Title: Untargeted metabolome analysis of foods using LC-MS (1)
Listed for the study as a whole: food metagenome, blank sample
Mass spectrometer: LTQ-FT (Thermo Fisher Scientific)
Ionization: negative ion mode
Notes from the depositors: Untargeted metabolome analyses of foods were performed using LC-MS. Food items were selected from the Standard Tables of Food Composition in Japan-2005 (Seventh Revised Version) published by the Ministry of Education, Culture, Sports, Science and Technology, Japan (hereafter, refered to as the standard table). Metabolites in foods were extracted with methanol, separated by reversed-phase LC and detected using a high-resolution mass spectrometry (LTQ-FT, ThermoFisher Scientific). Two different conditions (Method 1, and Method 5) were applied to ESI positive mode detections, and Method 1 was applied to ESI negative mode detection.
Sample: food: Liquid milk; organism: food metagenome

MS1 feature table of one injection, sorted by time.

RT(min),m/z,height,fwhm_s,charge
90.25,436.279,5.0e3,37,1
90.25,299.257,2.2e3,510,-
90.30,690.535,2.7e3,33,-
90.36,613.813,2.6e3,30,-
90.41,339.234,3.7e3,17,-
90.41,613.804,1.8e3,30,-
90.47,429.191,5.7e3,50,1
90.64,359.259,3.1e3,23,-
90.64,690.489,2.6e3,23,-
90.75,339.234,3.9e3,23,-
90.80,690.480,2.0e3,27,-
90.80,613.764,1.8e3,20,-
90.86,690.502,2.3e3,17,-
90.91,613.784,2.2e3,27,-
91.02,786.432,6.8e3,23,-
91.02,785.439,5.4e3,13,-
91.02,359.259,4.1e3,23,-
91.02,690.514,2.2e3,36,-
91.02,493.125,1.9e3,13,-
91.08,339.233,3.1e3,13,-
91.19,613.771,2.4e3,13,-
91.19,690.492,2.2e3,13,-
91.30,357.244,3.4e3,108,-
91.30,595.282,2.5e3,94,1
91.36,339.234,3.5e3,37,-
91.47,690.480,2.0e3,20,-
91.52,359.259,6.5e3,44,1
91.58,613.784,2.4e3,23,-
91.63,377.083,2.0e3,200,-
91.69,425.236,3.1e3,271,-
91.75,690.488,2.1e3,44,-
91.75,613.774,2.0e3,34,-
91.92,313.236,4.2e3,91,1
92.03,407.262,4.5e3,305,-
92.03,339.234,3.8e3,20,-
92.03,339.197,1.8e3,17,-
92.09,311.166,4.0e3,534,-
92.14,613.758,1.8e3,74,-
92.20,690.460,2.1e3,20,-
92.20,613.745,2.1e3,24,-
92.43,339.234,3.7e3,24,-
92.48,690.476,2.2e3,27,-
92.48,613.765,1.9e3,31,-
92.54,257.211,4.0e3,48,1
92.60,690.484,1.9e3,14,-
92.65,339.234,4.1e3,20,-
92.83,357.244,3.4e3,37,-
92.94,613.789,2.2e3,27,-
92.94,690.510,2.2e3,10,-
92.99,271.226,5.0e3,138,-
93.11,466.289,3.1e3,44,1
93.11,613.763,2.0e3,51,-
93.11,690.479,2.0e3,31,-
93.16,690.495,2.1e3,17,-
93.22,299.257,2.2e3,176,-
93.28,339.197,1.9e3,20,-
93.33,462.295,1.8e3,48,-
93.39,311.167,4.7e3,85,-
93.50,339.234,4.6e3,68,-
93.50,299.257,2.6e3,48,-
93.50,313.236,2.1e3,197,-
93.62,357.244,3.9e3,82,1
93.62,429.241,2.6e3,433,1
93.68,339.197,2.2e3,24,-
93.79,690.492,2.1e3,51,-
93.79,613.773,2.0e3,41,-
94.08,339.234,4.3e3,24,-
94.08,339.197,2.0e3,28,-
94.25,613.801,2.3e3,31,-
94.25,690.523,2.2e3,27,-
94.42,339.197,2.1e3,30,-
94.48,481.969,3.5e3,75,-
94.53,544.960,9.5e3,68,1
94.59,299.257,6.9e3,47,-
94.64,339.234,3.8e3,27,1
94.64,690.501,2.3e3,34,-
94.70,613.781,2.2e3,91,-
94.75,357.244,3.6e3,30,-
94.98,339.197,2.2e3,31,-
95.21,690.491,2.1e3,38,-
95.21,311.257,1.9e3,21,1
95.26,357.244,3.3e3,24,-
95.38,339.234,5.3e3,37,1
95.38,613.767,2.0e3,30,-
95.38,690.482,1.9e3,27,-
95.44,339.197,2.2e3,17,-
95.49,786.433,1.0e4,20,-
95.49,785.439,6.2e3,24,1
95.49,552.132,3.3e3,23,-
95.49,816.425,2.5e3,30,1
95.49,690.510,2.2e3,24,-
95.49,798.416,2.2e3,23,1
95.60,407.262,6.1e3,204,-
95.60,339.197,2.2e3,38,-
95.66,339.234,5.5e3,17,-
95.66,357.244,3.8e3,44,1
96.00,613.792,2.1e3,31,-
96.00,690.508,1.9e3,20,-
96.00,300.260,1.9e3,115,-
96.28,339.197,2.2e3,14,-
